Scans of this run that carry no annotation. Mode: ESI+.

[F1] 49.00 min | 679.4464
m/z (Th):
184.0727, 511.2593, 567.3214, 495.2640, 439.2019, 623.3838, 185.0763, 493.2486, 549.3113, 455.1960, 605.3732, 551.3274, 661.4386, 417.2159, 149.0592, 679.4411, 383.1362
I:
100, 90, 66, 25, 21, 20, 15, 11, 11, 11, 8, 6, 5, 4, 4, 4, 3

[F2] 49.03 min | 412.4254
m/z (Th):
394.4378, 412.4266, 300.3052, 301.1276, 338.3554, 395.2906, 367.4332, 352.3169, 377.4064, 370.3617, 310.3630, 282.2510, 376.4389, 340.3898, 302.1965
I:
100, 38, 33, 31, 27, 25, 17, 11, 6, 6, 3, 3, 3, 3, 3

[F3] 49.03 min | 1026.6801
m/z (Th):
227.1996, 255.2305, 228.2027, 283.2624, 133.0854, 256.2341, 199.1689, 309.2792, 315.1164, 106.8812, 109.1014, 729.4361, 310.2784, 334.2946, 150.1711, 361.4372, 887.8784, 307.2598, 134.0879, 161.9684, 823.8382, 621.4009
I:
100, 60, 25, 20, 15, 13, 10, 6, 5, 5, 5, 5, 5, 5, 5, 4, 4, 4, 4, 4, 4, 4

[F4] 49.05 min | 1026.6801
m/z (Th):
1008.8477, 1009.7870, 227.1956, 876.5930, 255.2885, 521.6893, 1008.0613, 522.6011, 846.8298, 283.2883, 228.1643, 968.6270, 952.7327, 927.2397, 256.1691, 966.8357, 540.6748, 807.6481, 877.7719, 702.6814, 994.8236, 797.5992
I:
100, 73, 33, 28, 23, 18, 16, 14, 12, 11, 11, 10, 10, 9, 8, 8, 7, 7, 7, 7, 7, 7

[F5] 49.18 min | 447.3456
m/z (Th):
289.1185, 141.0591, 307.1859, 85.0953, 99.1059, 149.0361, 429.4548, 431.1294
I:
100, 66, 35, 18, 15, 8, 7, 4

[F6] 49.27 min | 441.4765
m/z (Th):
423.4257, 231.1646, 273.3027, 357.4437, 283.3518, 381.4196, 383.3472, 269.3336, 315.2462, 301.3461, 129.0867, 367.4436, 309.2100, 287.2917, 311.2929, 329.2638, 189.1889, 352.8371, 385.4714, 111.1335, 399.2784, 405.3943
I:
100, 54, 40, 21, 20, 19, 18, 17, 16, 10, 10, 9, 9, 7, 7, 7, 7, 6, 6, 6, 5, 5

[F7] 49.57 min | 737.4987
m/z (Th):
184.0727, 554.4897, 678.4811, 639.4383, 661.4344, 185.0763, 605.3731, 146.9816, 647.4130, 597.4905, 227.1998, 549.3145, 555.4966
I:
100, 76, 29, 15, 13, 12, 11, 9, 6, 4, 4, 3, 3

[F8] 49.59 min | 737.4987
m/z (Th):
678.5446, 679.4858, 552.5359, 596.6189, 719.6840, 639.5754, 720.5701, 551.5934, 677.5529, 647.5942, 183.9688, 691.6438, 718.8656, 661.6240, 728.8445, 650.6152, 680.2764, 702.7948, 692.6539
I:
100, 73, 46, 20, 16, 14, 11, 8, 7, 6, 6, 6, 5, 4, 4, 4, 3, 3, 3

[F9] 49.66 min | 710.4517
m/z (Th):
184.0727, 569.4516, 164.0078, 547.4705, 120.9660, 185.0764, 309.2777, 311.2937, 262.2516, 667.4164, 269.2465, 325.2718, 283.2584, 654.3668, 598.3002, 227.1994, 123.0799, 106.9181, 163.9011, 95.0850, 224.9633, 597.2919
I:
100, 39, 36, 32, 19, 16, 11, 11, 10, 7, 7, 6, 6, 6, 5, 5, 4, 4, 3, 3, 3, 3

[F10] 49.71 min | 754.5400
m/z (Th):
183.9909, 695.5073, 694.5200, 571.5393, 708.5941
I:
100, 24, 11, 4, 3

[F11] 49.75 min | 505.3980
m/z (Th):
487.5731, 488.5505, 447.5108, 469.7216, 433.5148, 473.5789, 475.5632, 417.1836, 281.1829, 283.1414, 282.1765, 407.2499, 463.4994, 497.2476, 449.4802, 445.6961, 334.3531, 451.5063, 376.3263, 429.3728, 389.4589, 203.1927
I:
100, 13, 11, 9, 9, 8, 8, 8, 7, 6, 5, 5, 5, 4, 4, 4, 4, 4, 4, 4, 4, 4

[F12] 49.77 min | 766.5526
m/z (Th):
679.4808, 625.5740, 749.5901, 183.9919, 748.7026, 647.4774, 707.5999, 372.3593, 581.6373, 579.5731, 720.5972, 706.6990, 624.6058, 690.7903, 747.8168, 680.3411
I:
100, 49, 29, 14, 10, 9, 6, 6, 6, 6, 5, 4, 4, 3, 3, 3

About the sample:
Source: Homo sapiens
Instrument: LTQ Orbitrap Velos
Study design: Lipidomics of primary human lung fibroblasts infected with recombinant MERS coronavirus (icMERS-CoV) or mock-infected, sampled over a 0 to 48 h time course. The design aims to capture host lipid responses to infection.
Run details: material: primary lung fibroblasts; method: lipidomics LC-MS/MS, HSST3 column, positive mode; treatment: mock infection (control); time: 0 h
Project: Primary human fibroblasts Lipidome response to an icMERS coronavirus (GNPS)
